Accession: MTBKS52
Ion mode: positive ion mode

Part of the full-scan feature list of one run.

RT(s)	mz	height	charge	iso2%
777	108.024	5.1e0	-	-
777	113.517	6.1e0	-	-
778	385.307	1.9e1	-	-
778	142.991	1.9e1	-	-
778	187.964	7.1e0	-	-
778	354.833	3.0e0	-	-
778	101.078	1.0e1	-	-
778	138.985	8.1e0	-	-
779	100.016	1.5e1	-	-
780	429.317	1.8e1	-	-
780	108.517	2.0e0	-	-
780	243.889	2.7e1	-	-
780	130.966	1.6e1	-	-
780	245.880	1.4e1	-	-
780	313.902	1.0e1	-	-
780	108.966	6.1e0	-	-
780	112.959	5.1e0	-	-
780	111.931	2.0e0	-	-
781	115.967	2.8e1	-	-
781	149.996	4.1e0	-	-
781	215.909	3.0e0	-	-
782	102.125	6.1e0	-	-
782	112.959	5.1e0	-	-
782	101.949	3.0e0	-	-
783	160.982	6.1e0	-	-
783	531.388	6.1e0	-	-
783	186.984	3.8e1	1	-
784	337.278	3.0e1	-	-
784	241.886	2.7e1	-	-
784	145.958	2.2e1	-	-
784	117.960	1.2e1	-	-
784	130.970	9.3e0	-	-
784	182.196	3.0e0	-	-
785	182.968	3.6e1	-	-
785	313.921	9.1e0	-	-
785	108.021	4.1e0	-	-
785	466.737	2.0e0	-	-
785	112.517	2.6e1	-	-
785	338.262	8.1e0	-	-
785	149.989	5.1e0	-	-
785	580.618	2.0e0	-	-
786	113.125	2.0e0	-	-
786	111.448	2.0e0	-	-
786	169.979	7.1e0	-	-
786	102.037	6.1e0	-	-
786	207.015	4.1e0	-	-
787	156.991	1.4e1	-	-
787	117.965	1.3e1	-	-
787	111.089	3.0e0	-	-
788	101.074	1.2e1	-	-
788	394.346	5.1e0	-	-
788	139.465	3.0e0	-	-
788	111.922	3.0e0	-	-
788	137.969	1.2e1	-	-
788	133.926	2.0e0	-	-
789	243.890	3.5e1	-	-
789	115.967	2.4e1	1	-
789	101.968	7.1e0	-	-
789	155.965	4.1e0	-	-
789	636.642	2.0e0	-	-
789	163.995	1.0e1	-	-
789	109.524	5.1e0	-	-
789	391.295	3.0e0	-	-
790	165.987	2.2e1	-	-
790	153.977	6.1e0	-	-
790	213.891	6.1e0	-	-
790	130.012	4.4e0	-	-
791	223.989	2.1e1	-	-
791	133.926	2.0e0	-	-
791	286.924	7.1e0	-	-
791	108.963	4.1e0	-	-
792	241.885	2.9e1	-	-
792	117.962	9.1e0	-	-
792	149.024	8.1e0	-	-
793	142.997	1.9e1	-	-
793	242.893	7.1e0	-	-
793	141.961	3.6e1	-	-
794	158.968	3.8e1	-	-
794	145.962	1.7e1	-	-
794	108.967	5.3e0	-	-
794	215.892	5.1e0	-	-
794	622.653	3.0e0	-	-
795	115.970	2.3e1	-	-
795	424.401	3.0e0	-	-
795	165.991	1.9e1	-	-
795	101.508	9.3e0	-	-
796	243.887	3.2e1	-	-
796	158.964	2.8e1	-	-
796	337.283	1.5e1	-	-
796	158.003	6.1e0	-	-
797	142.994	1.9e1	-	-
797	110.522	6.1e0	-	-
797	242.888	6.1e0	-	-
797	182.969	3.4e1	-	-
797	112.585	4.1e0	-	-
797	100.472	3.0e0	-	-
797	495.904	2.0e0	-	-
797	459.829	2.0e0	-	-
798	125.967	9.1e0	-	-
798	702.575	5.1e0	-	-
798	306.883	4.7e0	-	-
798	112.344	3.0e0	-	-
799	108.016	4.1e0	-	-
799	103.963	3.0e0	-	-
799	520.482	2.0e0	-	-
799	114.017	8.1e0	-	-
800	270.099	1.8e1	-	-
800	101.010	1.2e1	-	-
800	101.508	1.0e1	-	-
800	541.179	9.8e0	-	-
801	128.958	1.5e1	-	-
801	487.360	8.1e0	-	-
801	466.280	2.1e1	-	-
801	513.725	3.0e0	-	-
802	144.991	1.5e1	-	-
802	160.986	6.1e0	-	-
802	130.010	3.0e0	-	-
802	100.076	3.0e0	-	-
802	111.645	4.1e0	-	-
802	108.025	4.1e0	-	-
803	241.891	2.9e1	-	-
803	284.910	1.5e1	-	-
803	171.984	4.1e0	-	-
803	391.276	4.1e0	-	-
803	716.191	3.0e0	-	-
803	290.613	1.3e1	-	-
803	112.971	9.4e0	-	-
803	418.247	4.3e0	-	-
803	171.155	3.0e0	-	-
804	243.892	2.9e1	-	-
804	241.885	2.6e1	-	-
804	505.263	1.9e1	-	-
804	141.985	3.6e1	-	-
804	165.996	1.6e1	-	-
804	303.882	4.1e0	-	-
805	101.071	1.6e1	-	-
805	260.891	4.1e0	-	-
805	109.115	2.0e0	-	-
805	186.978	3.5e1	-	-
806	101.506	6.9e0	-	-
806	128.952	8.1e0	-	-
806	140.471	3.0e0	-	-
807	263.241	4.1e0	-	-
807	243.893	3.2e1	-	-
807	505.261	1.7e1	-	-
807	109.024	3.0e0	-	-
808	145.961	2.1e1	-	-
808	149.031	5.6e0	-	-
808	111.118	4.1e0	-	-
808	207.029	3.0e0	-	-
808	284.915	1.9e1	-	-
808	271.911	3.0e0	-	-
808	335.254	3.0e0	-	-
809	151.982	6.1e0	-	-
809	267.887	3.0e0	-	-
809	112.655	3.0e0	-	-
809	250.865	4.1e0	-	-
810	491.286	1.0e1	-	-
811	178.996	7.1e0	-	-
811	531.279	3.0e0	-	-
811	142.988	1.5e1	-	-
811	167.995	6.1e0	-	-
811	112.188	2.0e0	-	-
812	223.996	2.6e1	-	-
812	100.953	8.1e0	-	-
812	101.009	7.1e0	-	-
812	159.966	5.1e0	-	-
813	102.129	1.3e1	-	-
813	641.111	4.1e0	-	-
813	182.961	3.2e1	-	-
813	178.991	9.1e0	-	-
813	125.964	7.1e0	-	-
813	140.471	4.1e0	-	-
813	102.508	4.1e0	-	-
813	658.494	3.0e0	-	-
814	578.195	5.1e0	-	-
814	113.967	2.5e1	-	-
814	282.913	5.1e0	-	-
814	183.960	5.1e0	-	-
815	245.888	2.2e1	-	-
815	108.956	5.3e0	-	-
815	117.962	1.2e1	-	-
815	137.965	9.1e0	-	-
815	128.950	6.2e0	-	-
816	165.989	2.4e1	-	-
816	293.894	5.1e0	-	-
816	579.195	4.1e0	-	-
816	239.900	3.0e0	-	-
816	113.514	3.0e0	-	-
816	140.998	3.9e1	-	-
816	115.968	2.6e1	-	-
816	149.029	5.1e0	-	-
817	103.966	6.1e0	-	-
817	314.895	4.1e0	-	-
817	223.988	2.1e1	-	-
817	483.289	1.9e1	-	-
817	256.922	9.0e0	-	-
817	482.384	4.1e0	-	-
818	158.966	2.9e1	-	-
818	101.073	1.6e1	-	-
